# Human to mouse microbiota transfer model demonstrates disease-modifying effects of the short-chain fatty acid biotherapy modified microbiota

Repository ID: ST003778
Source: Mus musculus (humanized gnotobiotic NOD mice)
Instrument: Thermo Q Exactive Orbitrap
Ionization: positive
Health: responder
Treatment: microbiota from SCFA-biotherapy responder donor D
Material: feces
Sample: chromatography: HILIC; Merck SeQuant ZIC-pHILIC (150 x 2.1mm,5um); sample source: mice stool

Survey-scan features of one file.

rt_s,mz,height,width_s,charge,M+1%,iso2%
651,333.1158,2.4e6,24,-,-,-
651,288.1438,2.0e6,17,-,-,-
651,214.1190,1.9e6,22,-,-,-
651,202.1191,1.8e6,34,-,-,-
651,271.0691,1.5e6,14,-,-,-
651,208.1387,1.5e6,8,-,-,-
651,116.0495,1.3e6,16,-,-,-
652,227.1282,5.5e6,16,-,-,-
652,324.1111,2.6e6,15,-,-,-
652,208.1181,2.3e6,22,-,-,-
652,205.1189,2.1e6,20,-,-,-
652,187.0583,2.0e6,30,-,-,-
652,537.1701,1.7e6,12,-,-,-
652,418.1732,1.2e6,6,-,-,-
653,244.1292,3.5e6,28,-,-,-
653,244.1547,2.4e6,16,-,-,-
653,360.1653,2.2e6,21,-,-,-
653,429.1731,1.8e6,15,-,-,-
653,222.0876,1.2e6,26,-,-,-
654,290.0863,4.5e6,16,-,-,-
654,175.0794,2.6e6,15,2,33,-
654,483.2179,1.6e6,17,-,-,-
654,138.0433,1.5e6,15,-,-,-
654,153.0604,1.4e6,15,-,-,-
654,291.1277,1.2e6,18,-,-,-
655,217.1187,5.1e6,36,-,-,-
655,295.1423,4.1e6,15,-,-,-
655,196.1085,3.9e6,18,-,-,-
655,313.0524,2.5e6,16,-,-,-
655,274.0067,2.3e6,17,-,-,-
655,349.1517,1.5e6,15,-,-,-
655,477.2361,1.1e6,13,-,-,-
656,292.0739,3.5e6,15,-,-,-
656,250.1290,2.5e6,25,-,-,-
656,218.1136,1.8e6,35,-,-,-
656,260.1023,1.6e6,6,-,-,-
656,342.1554,1.4e6,16,-,-,-
656,192.1238,1.3e6,26,-,-,-
657,249.1099,1.3e6,17,-,-,-
657,147.0654,1.1e6,28,-,-,-
657,381.1651,1.1e6,15,-,-,-
657,334.1764,2.4e6,12,-,-,-
657,406.1712,1.4e6,15,-,-,-
657,231.0858,1.3e6,21,-,-,-
658,213.0985,2.8e6,118,-,-,-
658,241.1061,2.5e6,24,-,-,-
658,159.0632,2.1e6,24,-,-,-
658,201.0876,1.9e6,27,-,-,-
658,169.0694,1.3e6,14,-,-,-
658,336.1917,1.2e6,17,-,-,-
659,216.0871,4.9e6,32,-,-,-
659,319.1500,3.1e6,15,-,-,-
659,421.1583,2.9e6,20,-,-,-
659,148.0608,2.4e6,15,-,-,-
659,325.1381,1.7e6,27,-,-,-
659,424.1818,1.2e6,25,-,-,-
659,304.1759,1.2e6,15,-,-,-
659,413.2400,1.1e6,15,-,-,-
660,243.1230,5.5e6,15,-,-,-
660,225.1125,3.2e6,15,1,21,-
660,214.1080,3.0e6,24,-,-,-
660,310.0915,1.7e6,18,-,-,-
660,172.0721,1.3e6,15,-,-,-
660,183.0963,1.1e6,17,-,-,-
661,86.0965,5.4e6,17,-,-,-
661,127.0392,2.3e6,31,-,-,-
661,316.6849,1.7e6,85,-,-,-
661,273.0021,1.2e6,23,-,-,-
661,430.1766,1.2e6,16,-,-,-
661,165.0915,1.1e6,16,-,-,-
662,281.1129,4.1e6,18,-,-,-
662,179.1068,2.2e6,15,-,-,-
662,384.1880,1.9e6,21,-,-,-
662,297.1808,1.7e6,12,-,-,-
662,375.2242,1.5e6,45,-,-,-
662,374.2175,1.3e6,11,-,-,-
662,236.1032,1.1e6,24,-,-,-
662,269.0639,1.1e6,18,-,-,-
663,178.0716,2.3e6,15,-,-,-
663,223.0957,1.5e6,10,-,-,-
663,323.1607,1.1e6,27,-,-,-
664,213.0870,2.6e6,21,-,-,-
664,147.0767,2.6e6,18,-,-,-
664,387.1887,1.9e6,15,-,-,-
664,368.1529,1.9e6,9,-,-,-
664,359.1442,1.7e6,25,-,-,-
664,403.2086,1.5e6,6,-,-,-
664,225.0985,1.3e6,23,-,-,-
665,355.1496,1.6e6,16,-,-,-
666,205.0565,2.9e6,15,-,-,-
666,100.0758,2.6e6,17,-,-,-
666,282.1081,2.2e6,29,-,-,-
666,227.1142,1.6e6,22,-,-,-
666,275.1606,1.3e6,37,-,-,-
666,332.1492,1.1e6,37,-,-,-
667,321.1789,2.4e6,11,-,-,-
667,129.0661,2.2e6,19,-,-,-
667,299.1726,1.8e6,14,-,-,-
667,412.1468,1.4e6,29,-,-,-
667,436.1922,1.4e6,35,-,-,-
667,334.0925,1.4e6,15,-,-,-
667,169.0591,1.3e6,13,-,-,-
667,311.1597,1.2e6,17,-,-,-
667,289.1742,1.1e6,21,-,-,-
667,225.1227,1.1e6,19,-,-,-
667,178.1079,4.7e6,43,-,-,-
667,236.0924,3.8e6,19,-,-,-
667,300.1442,1.7e6,38,-,-,-
667,236.0664,1.2e6,18,-,-,-
668,289.0915,3.1e6,52,-,-,-
668,392.1667,2.5e6,24,-,-,-
668,187.0717,1.7e6,16,-,-,-
668,278.0891,1.6e6,15,-,-,-
668,190.0714,1.2e6,32,-,-,-
668,199.1083,1.1e6,36,-,-,-
669,176.1286,4.4e6,22,-,-,-
669,269.1116,2.6e6,45,-,-,-
669,210.0766,2.4e6,51,-,-,-
669,118.1192,1.8e6,13,-,-,-
669,291.1063,1.7e6,42,-,-,-
670,202.1081,4.7e6,49,-,-,-
670,252.0868,3.7e6,16,-,-,-
670,180.1161,1.2e6,15,-,-,-
671,140.0684,2.9e6,22,-,-,-
671,196.0721,2.2e6,23,-,-,-
671,491.1376,1.1e6,25,-,-,-
672,203.1396,3.6e6,14,-,-,-
672,203.1032,1.7e6,50,-,-,-
672,121.0399,1.1e6,16,-,-,-
673,118.0952,4.8e6,14,-,-,-
673,119.0837,2.3e6,10,-,-,-
673,439.2556,1.7e6,15,-,-,-
673,188.1033,1.3e6,26,-,-,-
674,118.0795,4.5e6,5,-,-,-
674,118.0749,3.6e6,17,-,-,-
674,263.1244,1.5e6,12,-,-,-
674,265.1552,1.4e6,13,-,-,-
674,266.1603,1.2e6,41,-,-,-
674,448.1939,1.1e6,11,-,-,-
675,333.1563,1.5e6,17,-,-,-
675,195.1134,1.4e6,14,-,-,-
676,256.1297,4.9e6,23,-,-,-
676,236.1287,3.2e6,16,-,-,-
676,214.0827,2.9e6,20,-,-,-
676,245.1612,2.2e6,19,-,-,-
676,194.1181,1.7e6,56,-,-,-
677,179.0919,2.5e6,14,-,-,-
677,112.0508,2.4e6,14,-,-,-
677,280.1657,1.8e6,16,-,-,-
677,343.1983,1.3e6,25,-,-,-
677,206.1393,1.2e6,14,-,-,-
677,119.0553,1.1e6,14,-,-,-
677,281.1616,1.1e6,5,-,-,-
677,189.0748,4.1e6,36,-,-,-
677,356.1466,1.1e6,26,-,-,-
677,324.1925,1.1e6,23,-,-,-
678,191.1032,5.1e6,27,-,-,-
678,211.0948,2.9e6,15,-,-,-
678,158.0928,2.6e6,14,-,-,-
678,196.1086,2.2e6,13,-,-,-
678,300.1060,1.5e6,80,-,-,-
678,306.1484,1.4e6,17,-,-,-
678,257.1246,1.1e6,18,-,-,-
679,271.1289,2.4e6,54,-,-,-
679,334.1614,1.1e6,5,-,-,-
680,357.1651,2.0e6,43,-,-,-
680,296.0745,1.7e6,19,-,-,-
680,336.1918,1.3e6,17,-,-,-
680,172.0972,1.1e6,51,-,-,-
682,156.0725,5.2e6,15,-,-,-
682,152.0544,4.3e6,14,-,-,-
682,336.1532,1.2e6,15,-,-,-
683,228.0868,4.4e6,40,1,15,-
683,261.1813,3.1e6,17,-,-,-
683,380.1561,2.7e6,30,-,-,-
683,259.0797,1.7e6,21,-,-,-
683,303.1385,1.5e6,22,-,-,-
683,350.1384,1.4e6,25,-,-,-
683,369.1659,1.3e6,24,-,-,-
683,309.1076,1.3e6,30,-,-,-
683,157.0976,1.3e6,16,-,-,-
683,353.1318,1.2e6,30,-,-,-
684,374.1572,4.0e6,55,-,-,-
684,104.0530,2.8e6,14,-,-,-
684,277.1182,1.6e6,16,-,-,-
684,328.1517,1.2e6,15,-,-,-
685,314.1718,3.8e6,17,1,22,-
685,157.0612,2.1e6,15,-,-,-
685,243.0979,2.0e6,29,-,-,-
685,483.2469,1.9e6,16,-,-,-
685,344.0923,1.4e6,12,-,-,-
686,186.0878,1.2e6,20,-,-,-
686,313.1391,1.1e6,32,-,-,-
687,258.1331,3.1e6,17,-,-,-
687,434.1658,3.0e6,21,-,-,-
687,182.1028,2.4e6,16,-,-,-
687,277.1393,1.9e6,16,-,-,-
687,378.1766,1.7e6,63,-,-,-
687,273.1571,1.4e6,24,-,-,-
688,111.0443,4.3e6,21,-,-,-
688,272.1251,2.9e6,17,-,-,-
688,431.1781,1.9e6,25,-,-,-
688,454.1936,1.6e6,22,-,-,-
688,251.1397,1.5e6,14,-,-,-
688,352.1601,1.1e6,26,-,-,-
688,391.1874,3.0e6,18,-,-,-
688,285.1576,1.5e6,15,-,-,-
688,335.1319,1.5e6,37,-,-,-
688,344.1664,1.2e6,30,-,-,-
688,290.0872,1.1e6,21,-,-,-
689,263.0892,2.6e6,18,-,-,-
689,331.2346,1.5e6,20,-,-,-
689,382.1621,1.2e6,15,-,-,-
690,329.0847,2.3e6,62,-,-,-
690,241.0822,1.5e6,20,-,-,-
691,283.1285,4.1e6,26,1,23,-
691,180.0773,2.8e6,16,-,-,-
691,349.1611,1.4e6,22,-,-,-
692,206.0666,2.2e6,17,-,-,-
692,231.1343,1.5e6,19,-,-,-
692,239.0891,1.3e6,23,-,-,-
692,228.0485,1.3e6,20,-,-,-
692,372.1867,1.2e6,43,-,-,-
693,276.1436,2.5e6,24,-,-,-
693,227.0799,1.5e6,17,-,-,-
693,291.1284,1.4e6,20,-,-,-
693,341.2630,1.3e6,99,-,-,-
694,158.0452,5.4e6,16,-,-,-
694,315.1185,2.9e6,19,-,-,-
694,221.0929,2.4e6,18,-,-,-
694,243.1344,1.7e6,51,-,-,-
694,195.0870,1.1e6,31,-,-,-
695,240.0981,2.7e6,18,-,-,-
695,173.0561,1.6e6,17,-,-,-
695,305.1350,1.4e6,30,-,-,-
695,416.2142,1.2e6,21,-,-,-
697,293.1136,4.2e6,27,1,23,-
697,177.0763,3.1e6,29,-,-,-
698,173.1290,2.8e6,15,-,-,-
698,298.1154,2.4e6,17,-,-,-
698,176.1286,2.3e6,15,-,-,-
698,251.1031,2.3e6,20,-,-,-
698,371.1817,1.8e6,29,-,-,-
698,140.0822,1.8e6,15,-,-,-
698,237.0870,1.7e6,16,-,-,-
698,314.1230,1.7e6,34,-,-,-
698,355.1620,1.3e6,31,-,-,-
699,130.0502,5.3e6,17,-,-,-
699,229.0689,4.6e6,32,-,-,-
699,211.1063,2.2e6,17,-,-,-
699,225.0874,2.0e6,22,-,-,-
699,199.0639,1.1e6,14,-,-,-
700,186.0767,4.8e6,21,-,-,-
700,320.1639,2.8e6,16,-,-,-
700,197.0928,1.9e6,27,-,-,-
700,224.1134,4.8e6,22,-,-,-
700,133.0723,3.7e6,14,-,-,-
700,414.2026,3.4e6,19,-,-,-
700,337.1612,2.0e6,20,-,-,-
700,381.1870,1.7e6,18,-,-,-
700,205.1383,1.1e6,18,-,-,-
701,409.1829,2.6e6,17,-,-,-
701,255.0970,2.5e6,19,-,-,-
701,254.1143,1.3e6,16,-,-,-
701,314.1447,1.1e6,30,-,-,-
702,434.2256,5.4e6,19,1,19,-
702,246.0966,5.0e6,59,-,-,-
702,332.1309,1.8e6,29,-,-,-
702,457.1812,1.5e6,20,1,45,-
702,252.1087,1.5e6,28,-,-,-
702,388.1220,1.4e6,34,-,-,-
702,265.6565,1.3e6,15,-,-,-
702,262.1406,1.3e6,9,-,-,-
702,216.0794,1.1e6,15,-,-,-
703,201.1071,1.3e6,19,-,-,-
705,138.1029,1.2e6,22,-,-,-
706,379.1974,2.9e6,18,-,-,-
706,259.1408,2.5e6,15,-,-,-
706,310.0908,1.1e6,38,-,-,-
706,310.1775,1.1e6,13,-,-,-
706,285.1442,1.1e6,42,-,-,-
707,330.1160,3.9e6,52,-,-,-
707,306.1194,2.4e6,41,-,-,-
707,340.1510,1.3e6,15,-,-,-
708,413.1921,1.3e6,15,-,-,-
709,264.1089,3.4e6,43,-,-,-
709,288.2040,2.8e6,27,-,-,-
709,273.1444,2.1e6,23,-,-,-
709,359.2407,1.7e6,16,-,-,-
709,245.1614,1.6e6,16,-,-,-
709,502.2927,1.1e6,31,-,-,-
709,262.1654,1.1e6,60,-,-,-
710,331.1625,4.0e6,24,-,-,-
710,351.1766,3.9e6,16,1,21,-
710,206.0449,2.5e6,23,-,-,-
710,373.1579,2.2e6,18,-,-,-
710,227.1143,1.7e6,20,-,-,-
710,245.0967,1.7e6,14,-,-,-
710,289.1126,1.5e6,20,-,-,-
711,198.1243,2.3e6,12,-,-,-
711,319.1502,1.7e6,25,-,-,-
711,277.1595,1.6e6,17,-,-,-
711,362.1443,1.1e6,17,-,-,-
712,205.0827,4.0e6,22,-,-,-
712,222.0549,2.0e6,15,-,-,-
712,200.0538,1.7e6,19,-,-,-
712,456.1485,1.3e6,20,-,-,-
712,301.1394,1.1e6,50,-,-,-
713,220.0821,3.0e6,40,-,-,-
713,202.1193,2.9e6,16,-,-,-
713,346.1119,2.7e6,27,-,-,-
713,146.0815,2.0e6,35,-,-,-
713,321.1677,1.9e6,22,-,-,-
714,228.0985,3.1e6,19,-,-,-
714,264.1448,2.7e6,23,-,-,-
716,218.1390,1.5e6,35,-,-,-
717,234.0777,5.4e6,81,1,14,-
717,216.0872,3.3e6,19,-,-,-
717,336.0670,3.0e6,21,-,-,-
717,230.1392,2.9e6,21,-,-,-
717,390.1376,1.6e6,20,-,-,-
717,416.2622,1.6e6,15,-,-,-
717,355.1498,1.1e6,20,-,-,-
717,331.1300,1.1e6,36,-,-,-
718,297.1059,4.2e6,37,-,-,-
718,347.1253,2.0e6,31,-,-,-
719,275.0964,5.4e6,48,-,-,-
719,198.0880,4.5e6,18,-,-,-
719,257.1135,2.3e6,24,-,-,-
719,386.1492,1.5e6,17,-,-,-
719,243.1071,1.4e6,23,-,-,-
720,313.1526,3.2e6,17,-,-,-
720,317.1608,2.4e6,14,-,-,-
720,331.2225,1.3e6,7,-,-,-
720,281.1503,1.3e6,31,-,-,-
721,319.1002,3.9e6,42,-,-,-
721,165.0552,3.7e6,16,-,-,-
721,238.0713,3.3e6,25,-,-,-
721,177.0876,1.9e6,22,-,-,-
721,144.0770,1.6e6,15,-,-,-
721,196.0720,1.4e6,14,-,-,-
722,183.0659,3.9e6,14,-,-,-
722,285.0546,2.8e6,15,-,-,-
722,249.0116,2.1e6,16,-,-,-
722,273.1075,2.0e6,38,-,-,-
722,299.1604,1.1e6,17,-,-,-
722,427.1830,1.2e6,24,-,-,-
723,164.0923,5.4e6,21,-,-,-
723,261.0955,1.6e6,27,-,-,-
723,499.2040,1.1e6,55,-,-,-
724,289.1760,3.2e6,16,-,-,-
724,328.1991,1.4e6,17,-,-,-
724,248.1496,1.3e6,33,-,-,-
725,217.1552,5.3e6,16,1,12,-
725,227.0873,2.9e6,16,-,-,-
725,418.2305,1.3e6,20,-,-,-
725,345.1376,1.2e6,22,-,-,-
726,168.0660,5.5e6,15,1,11,-
726,318.1310,2.7e6,22,-,-,-
726,209.1396,2.3e6,13,-,-,-
726,260.1974,2.2e6,21,-,-,-
726,187.0719,1.6e6,15,-,-,-
726,428.1787,1.3e6,25,-,-,-
726,130.0615,1.1e6,14,-,-,-
727,330.1536,3.4e6,47,-,-,-
727,204.0983,1.3e6,38,-,-,-
728,267.1211,1.2e6,49,-,-,-
728,345.2250,1.2e6,19,-,-,-
728,385.1237,1.1e6,15,-,-,-
729,318.1668,2.7e6,28,-,-,-
729,323.6531,1.8e6,12,-,-,-
730,203.1032,3.8e6,21,-,-,-
730,363.1413,3.4e6,18,-,-,-
730,304.1380,1.5e6,23,-,-,-
730,225.0744,1.4e6,49,-,-,-
730,164.0460,1.4e6,21,-,-,-
731,204.1236,5.1e6,26,-,-,-
731,195.0246,1.5e6,15,-,-,-
731,358.1453,1.2e6,15,-,-,-
731,424.1814,1.1e6,18,-,-,-
732,195.0769,1.3e6,16,-,-,-
732,298.1408,1.1e6,28,-,-,-
732,196.0611,3.1e6,27,-,-,-
732,374.0413,1.8e6,16,-,-,-
732,247.0795,1.6e6,31,-,-,-
732,401.1671,1.5e6,70,-,-,-
732,280.1047,1.5e6,34,-,-,-
732,408.1008,1.3e6,15,-,-,-
732,303.1193,1.2e6,37,-,-,-
734,433.0392,4.7e6,45,-,-,-
734,399.1755,4.3e6,51,-,-,-
734,379.2083,2.7e6,22,-,-,-
734,276.1084,2.3e6,24,-,-,-
734,271.1410,1.9e6,18,-,-,-
734,228.0332,1.9e6,20,-,-,-
734,231.0977,1.5e6,22,-,-,-
734,425.1779,1.4e6,15,-,-,-
734,338.1449,1.4e6,20,-,-,-
734,263.1120,1.2e6,16,-,-,-
734,113.0347,1.1e6,15,-,-,-
